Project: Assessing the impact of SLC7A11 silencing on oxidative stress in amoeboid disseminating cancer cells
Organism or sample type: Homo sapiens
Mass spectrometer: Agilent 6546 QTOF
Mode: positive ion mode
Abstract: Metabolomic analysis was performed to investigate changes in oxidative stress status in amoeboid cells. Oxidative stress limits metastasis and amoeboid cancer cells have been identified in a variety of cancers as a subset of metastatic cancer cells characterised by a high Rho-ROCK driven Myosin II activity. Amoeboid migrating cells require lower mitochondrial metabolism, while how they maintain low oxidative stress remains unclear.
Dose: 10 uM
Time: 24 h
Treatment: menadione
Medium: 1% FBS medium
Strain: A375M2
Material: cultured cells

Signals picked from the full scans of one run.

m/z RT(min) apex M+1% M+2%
115.053 8.84 6.1e4 10 -
117.056 8.84 5.4e4 - -
170.058 8.84 5.0e4 14 -
142.064 8.84 4.4e4 - -
400.113 8.84 3.7e4 23 -
130.064 8.84 3.6e4 16 -
135.969 8.86 3.7e4 7 -
406.169 8.89 1.3e5 23 4
216.121 8.92 3.5e4 13 -
316.209 8.94 3.0e5 20 3
197.127 8.99 4.5e6 13 1
243.132 8.99 2.6e5 14 2
265.113 8.99 7.0e4 13 -
287.095 8.99 5.5e4 12 -
457.041 8.99 3.5e4 14 -
1165.737 9.01 5.4e4 77 31
882.561 9.02 1.5e5 50 15
441.784 9.02 4.6e4 48 -
349.180 9.06 9.9e4 18 4
214.916 9.07 1.3e5 - -
196.906 9.07 1.0e5 - -
158.959 9.07 5.7e4 - -
176.970 9.07 3.3e4 - -
599.385 9.11 2.4e5 35 8
578.361 9.11 8.0e4 32 5
583.372 9.11 6.8e4 69 -
724.961 9.11 4.1e4 76 -
212.087 9.12 2.2e5 10 2
118.919 9.12 7.1e4 - -
236.898 9.12 3.5e4 - -
441.785 9.16 6.2e4 66 -
249.155 9.16 6.2e4 16 -
882.562 9.17 1.3e5 50 16
590.361 9.17 5.3e4 37 9
838.535 9.24 6.8e4 52 16
261.121 9.26 4.8e5 17 2
135.067 9.26 1.5e5 11 -
165.053 9.26 4.6e4 - -
123.043 9.26 3.8e4 12 -
488.130 9.26 3.7e4 23 -
307.126 9.27 4.6e5 17 4
329.108 9.27 7.0e4 16 5
351.090 9.27 3.9e4 21 -
221.112 9.31 2.0e5 - -
393.206 9.31 9.2e4 21 4
599.385 9.31 8.1e4 37 10
309.091 9.32 3.0e5 26 18
357.973 9.32 1.7e5 11 3
220.933 9.32 6.1e4 - -
325.068 9.34 9.6e5 14 3
144.064 9.34 2.1e5 - -
281.078 9.34 5.6e4 13 -
126.054 9.36 3.6e6 7 1
166.046 9.36 1.3e6 7 -
188.028 9.36 8.1e5 7 1
353.067 9.36 2.5e5 17 3
518.106 9.36 1.6e5 23 5
683.144 9.36 9.1e4 33 8
848.183 9.36 3.9e4 33 10
120.988 9.36 3.7e4 10 -
538.977 9.36 3.6e4 20 -
237.089 9.37 1.2e5 13 -
316.209 9.37 9.2e4 22 -
468.125 9.37 7.4e4 24 6
309.102 9.37 5.7e4 - -
395.920 9.37 3.4e4 11 -
138.021 9.39 2.4e5 7 -
182.011 9.39 9.1e4 8 -
379.955 9.39 7.3e4 - -
222.113 9.39 5.2e4 - -
331.073 9.39 3.9e4 28 -
223.109 9.39 3.4e4 15 -
347.050 9.41 5.6e4 15 -
506.071 9.41 3.5e4 - -
555.359 9.42 6.4e4 31 7
122.044 9.42 3.5e4 - -
246.168 9.44 3.8e4 15 -
180.061 9.49 1.4e5 9 -
261.121 9.51 1.0e6 15 2
329.108 9.51 8.3e5 16 3
307.126 9.51 3.0e5 19 3
135.067 9.51 2.6e5 10 -
130.158 9.51 6.4e4 9 -
165.053 9.51 6.0e4 - -
107.048 9.51 5.6e4 - -
123.043 9.51 3.6e4 11 -
134.059 9.51 3.4e4 - -
437.232 9.54 1.0e5 22 6
370.158 9.54 4.0e4 21 -
243.132 9.56 2.1e5 14 2
320.119 9.56 4.3e4 16 -
195.111 9.56 4.2e4 9 14
197.127 9.57 3.0e6 12 1
265.114 9.57 2.9e5 13 2
181.096 9.59 5.3e5 11 1
229.099 9.59 3.5e5 13 5
275.104 9.59 1.7e5 15 6
1115.357 9.61 2.0e5 57 29
370.104 9.61 9.0e4 21 8
362.238 9.61 8.4e4 24 -
272.183 9.61 6.2e4 19 -
1153.303 9.61 4.9e4 52 27
133.030 9.61 4.2e4 - -
558.183 9.62 6.0e6 28 8
483.150 9.62 2.5e5 26 8
304.094 9.62 2.3e5 16 6
1137.337 9.62 1.9e5 55 28
201.067 9.62 1.7e5 10 6
772.091 9.62 7.9e4 30 14
158.025 9.62 7.3e4 9 -
559.233 9.62 6.5e4 33 9
287.067 9.62 6.5e4 16 6
267.077 9.62 6.4e4 16 -
455.156 9.62 5.9e4 25 8
209.090 9.62 4.9e4 11 -
559.310 9.62 4.7e4 - -
255.095 9.62 4.2e4 18 -
580.164 9.64 2.5e6 29 8
640.387 9.64 4.4e4 77 -
596.132 9.66 1.8e5 28 15
291.092 9.66 5.7e4 16 -
583.164 9.66 4.7e4 15 -
474.192 9.66 4.1e4 22 -
298.568 9.67 8.6e4 33 -
699.400 9.69 1.4e5 43 12
602.145 9.69 3.8e4 24 11
743.426 9.72 6.6e4 48 12
174.184 9.72 5.0e4 11 -
481.258 9.74 1.1e5 30 5
212.087 9.82 3.8e4 10 -
300.214 9.87 9.8e4 18 -
996.592 9.87 6.7e4 58 20
498.800 9.87 4.1e4 57 -
525.284 9.91 1.1e5 30 6
558.182 9.94 3.7e5 27 9
416.224 9.94 7.1e4 25 6
580.163 9.94 5.9e4 - -
460.250 10.01 6.5e4 27 -
416.225 10.04 6.5e4 24 -
181.096 10.06 5.3e5 11 1
229.099 10.06 3.8e5 13 5
297.085 10.06 1.2e5 14 6
275.104 10.06 1.0e5 15 7
295.124 10.06 4.9e4 13 11
569.310 10.07 9.2e4 33 7
475.322 10.09 1.3e5 30 -
211.143 10.12 7.8e6 13 1
257.147 10.12 9.9e5 14 2
143.080 10.12 5.8e5 8 -
126.054 10.12 3.2e5 7 -
155.080 10.12 1.7e5 - -
301.111 10.12 1.4e5 19 -
279.129 10.12 1.1e5 16 -
101.070 10.12 6.9e4 - -
115.085 10.12 5.4e4 8 -
229.153 10.12 5.0e4 13 -
471.057 10.12 4.4e4 14 -
295.094 10.12 3.5e4 - -
318.140 10.14 2.6e5 17 3
173.106 10.17 3.6e4 - -
613.336 10.21 8.2e4 27 -
474.229 10.22 4.6e4 25 6
211.142 10.27 5.9e6 13 1
257.147 10.27 7.1e5 14 2
169.096 10.27 6.2e5 9 -
126.054 10.27 4.4e5 7 -
155.080 10.27 3.8e5 9 -
279.129 10.27 9.4e4 13 9
301.111 10.27 7.5e4 15 -
113.070 10.27 4.1e4 - -
127.085 10.27 4.0e4 - -
229.153 10.27 3.9e4 - -
471.056 10.27 3.5e4 17 -
173.106 10.29 4.4e4 - -
713.416 10.32 9.2e4 45 13
735.398 10.32 4.3e4 49 -
657.361 10.34 8.9e4 29 9
118.919 10.34 7.1e4 - -
475.321 10.36 2.7e5 27 5
214.916 10.36 1.4e5 - -
196.906 10.36 1.0e5 - -
158.959 10.37 5.3e4 - -
236.898 10.37 4.3e4 - -
176.969 10.37 3.9e4 - -
390.879 10.37 3.6e4 - -
701.386 10.46 6.0e4 29 -
362.188 10.46 4.4e4 29 -
414.127 10.46 3.7e4 18 -
318.140 10.49 6.6e4 18 -
120.054 10.52 6.2e4 8 -
384.201 10.57 5.9e4 37 -
745.412 10.57 4.0e4 37 -
406.214 10.67 5.5e4 35 -
372.119 10.71 4.5e5 19 6
348.113 10.72 1.8e5 20 3
212.155 10.74 4.2e4 - -
211.142 10.76 4.8e6 14 1
279.129 10.76 6.8e5 13 2
169.096 10.76 6.0e5 8 1
257.147 10.76 3.5e5 15 2
126.054 10.76 3.4e5 9 -
155.080 10.76 3.1e5 10 -
318.140 10.76 3.0e5 19 2
301.111 10.76 1.3e5 16 -
230.046 10.76 5.8e4 10 -
428.226 10.76 3.8e4 43 -
127.085 10.76 3.6e4 - -
113.070 10.76 3.4e4 - -
382.101 10.79 9.5e4 17 6
394.101 10.84 1.6e5 - -
326.114 10.84 1.3e5 25 4
450.240 10.84 4.2e4 54 -
683.227 10.86 3.4e4 37 -
318.139 10.92 5.1e4 - -
296.157 10.92 4.4e4 21 -
211.142 10.94 4.4e6 14 1
279.129 10.94 6.4e5 12 2
143.080 10.94 3.1e5 7 -
257.147 10.94 2.6e5 15 -
155.080 10.94 1.1e5 9 -
301.110 10.94 9.8e4 15 -
101.070 10.94 3.9e4 - -
115.085 10.94 3.4e4 - -
348.113 10.99 9.6e4 18 -
430.239 11.02 1.5e5 24 -
195.111 11.02 4.3e4 - -
318.139 11.21 5.9e4 19 -
188.068 11.36 1.7e5 16 -
330.141 11.36 9.7e4 24 -
284.136 11.36 9.0e4 22 -
352.123 11.36 5.7e4 27 -
132.079 11.36 4.4e4 - -
146.058 11.36 4.1e4 - -
335.098 11.42 1.2e5 20 -
382.101 11.46 1.4e6 17 5
741.211 11.46 5.7e4 35 15
360.119 11.47 1.7e6 18 5
261.087 11.47 1.0e5 12 -
126.053 11.47 5.5e4 - -
235.072 11.47 5.4e4 - -
218.045 11.47 4.7e4 - -
332.124 11.49 7.8e4 16 -
287.066 11.49 7.3e4 18 -
155.080 11.49 5.9e4 - -
245.125 11.56 7.2e5 15 2
119.071 11.56 1.3e5 12 -
291.130 11.56 1.1e5 21 -
188.068 11.56 7.7e4 13 -
284.136 11.56 6.1e4 20 -
118.064 11.56 5.5e4 - -
330.141 11.56 4.6e4 - -
352.122 11.56 3.8e4 - -
353.217 11.94 3.7e4 - -
245.125 12.04 1.7e6 17 2
313.111 12.04 4.1e5 17 2
119.071 12.04 3.5e5 9 -
118.063 12.04 1.3e5 - -
291.129 12.04 1.3e5 20 -
399.193 12.33 5.9e4 22 -
1022.630 12.39 6.8e4 - -
1277.657 12.39 6.0e4 95 -
929.483 12.39 4.6e4 - -
929.845 12.39 3.8e4 - -
1024.526 12.39 3.6e4 70 -
1022.228 12.39 3.6e4 108 -
931.571 12.39 3.3e4 - -
1022.429 12.41 7.3e4 - -
1277.908 12.41 7.3e4 - -
1022.529 12.41 7.2e4 - -
1277.783 12.41 7.1e4 - -
1135.807 12.41 6.6e4 117 -
1022.328 12.41 6.5e4 - -
929.664 12.41 6.4e4 - -
929.572 12.41 5.2e4 - -
1135.697 12.41 4.8e4 166 -
929.755 12.41 4.4e4 - -
1278.285 12.41 4.2e4 - -
1024.826 12.41 3.8e4 - -
1138.362 12.41 3.7e4 - -
1277.531 12.41 3.7e4 185 -
1460.322 12.41 3.7e4 - -
1022.830 12.41 3.5e4 - -
367.231 12.43 5.6e4 31 -
1024.726 12.43 3.7e4 - -
1460.180 12.43 3.4e4 - -
443.182 12.48 4.1e4 23 -
425.378 12.48 4.1e4 27 -
385.140 12.86 5.8e4 20 -
346.253 13.43 5.4e4 18 -
328.158 13.49 4.2e5 19 2
507.145 13.61 4.0e5 24 8
485.163 13.61 2.6e5 27 9
991.300 13.61 5.5e4 47 21
251.099 13.61 3.7e4 18 -
446.212 13.63 3.8e4 28 -
398.126 13.68 1.1e5 23 -
214.915 13.73 4.7e4 - -
333.246 13.73 4.1e4 18 -
196.905 13.74 3.6e4 - -
471.213 13.84 3.8e4 26 -
424.106 14.31 6.5e4 21 -
536.276 14.31 5.6e4 25 -
242.281 14.36 3.5e4 19 -
648.220 14.48 5.6e5 36 8
608.227 14.48 8.9e4 36 9
664.193 14.48 8.8e4 35 14
626.238 14.48 6.4e4 32 8
332.596 14.48 3.6e4 40 -
368.323 14.58 3.3e5 26 4
523.173 14.59 1.3e5 28 8
550.426 14.66 9.7e4 37 7
406.198 14.68 9.9e4 36 6
320.254 14.71 9.6e4 26 -
147.078 14.71 3.5e4 14 -
336.249 14.74 3.9e4 30 -
274.271 14.86 3.7e4 20 -
257.133 14.88 9.7e4 12 4
355.364 14.89 2.0e5 29 4
213.143 14.89 6.0e4 14 -
423.365 14.93 2.1e5 29 4
539.147 14.96 8.0e4 30 12
523.174 14.98 7.0e5 25 6
339.370 15.06 8.6e5 24 3
322.343 15.06 1.3e5 28 5
399.194 15.11 3.6e4 20 -
365.273 15.13 4.9e4 22 -
523.174 15.19 6.9e4 30 6
288.287 15.36 6.0e4 22 -
261.222 15.41 4.2e4 22 -
211.142 15.46 3.5e4 14 -
435.150 15.48 3.4e4 23 -
288.286 15.59 3.6e4 26 -
214.251 15.61 1.1e5 20 -
648.222 15.64 1.8e6 32 8
664.195 15.64 2.0e5 35 16
1273.452 15.64 3.4e4 86 36
431.090 15.68 4.2e4 30 7
992.322 15.71 4.1e4 67 24
367.090 15.73 2.4e5 26 5
230.245 15.73 4.4e4 19 -
711.191 15.73 3.3e4 52 16
273.088 15.84 5.1e4 23 -
773.267 15.91 4.2e4 43 16
158.152 15.99 4.5e4 15 -
342.369 15.99 3.9e4 31 -
648.222 16.04 2.6e5 32 9
225.146 16.09 6.4e4 14 -
247.128 16.09 4.5e4 15 -
773.268 16.18 2.2e5 42 12
789.242 16.18 4.7e4 47 19
664.195 16.19 4.0e4 36 19
522.351 16.36 3.3e4 32 -
368.324 16.38 1.4e5 25 4
309.128 16.41 5.9e4 16 -
253.261 16.44 9.8e4 23 2
382.339 16.46 3.7e4 25 -
453.184 16.48 4.7e4 29 7
648.221 16.48 4.2e4 38 11
337.122 16.49 3.8e4 26 -
309.128 16.58 4.4e4 19 -
453.163 16.59 3.5e4 30 13
270.313 16.61 6.5e4 21 -
437.190 16.61 5.6e4 27 7
311.143 16.63 9.5e4 18 -
553.384 16.68 6.8e4 - -
372.117 16.71 6.9e4 21 4
287.083 16.71 5.6e4 15 11
417.140 16.84 4.7e4 21 -
333.164 16.86 2.7e5 21 3
355.146 16.86 4.3e4 17 -
311.182 16.86 4.1e4 23 -
367.206 16.88 8.0e4 20 4
374.323 16.96 4.1e4 27 -
369.185 16.96 3.5e4 21 -
453.184 16.99 3.7e4 30 8
451.161 17.03 4.5e4 28 -
304.298 17.08 3.0e6 26 3
212.235 17.08 1.6e5 15 -
242.282 17.08 6.9e4 19 3
553.365 17.14 7.1e4 - -
429.236 17.16 4.4e4 32 -
927.664 17.18 5.7e4 63 25
412.318 17.19 4.1e4 - -
475.259 17.24 3.8e4 24 -
342.370 17.24 3.4e4 25 -
437.190 17.26 1.6e6 27 5
453.164 17.26 1.1e6 28 10
867.364 17.26 2.5e5 51 23
851.391 17.26 1.6e5 54 17
415.208 17.26 8.8e4 25 6
951.591 17.26 6.1e4 62 22
474.256 17.29 1.2e5 - -
827.463 17.29 1.1e5 54 17
474.411 17.36 3.4e4 31 -
323.144 17.46 8.5e5 17 3
339.117 17.46 3.4e4 24 11
529.353 17.48 4.2e4 34 11
321.128 17.53 3.8e4 16 -
437.190 17.65 3.6e4 31 -
257.113 17.66 8.6e4 19 -
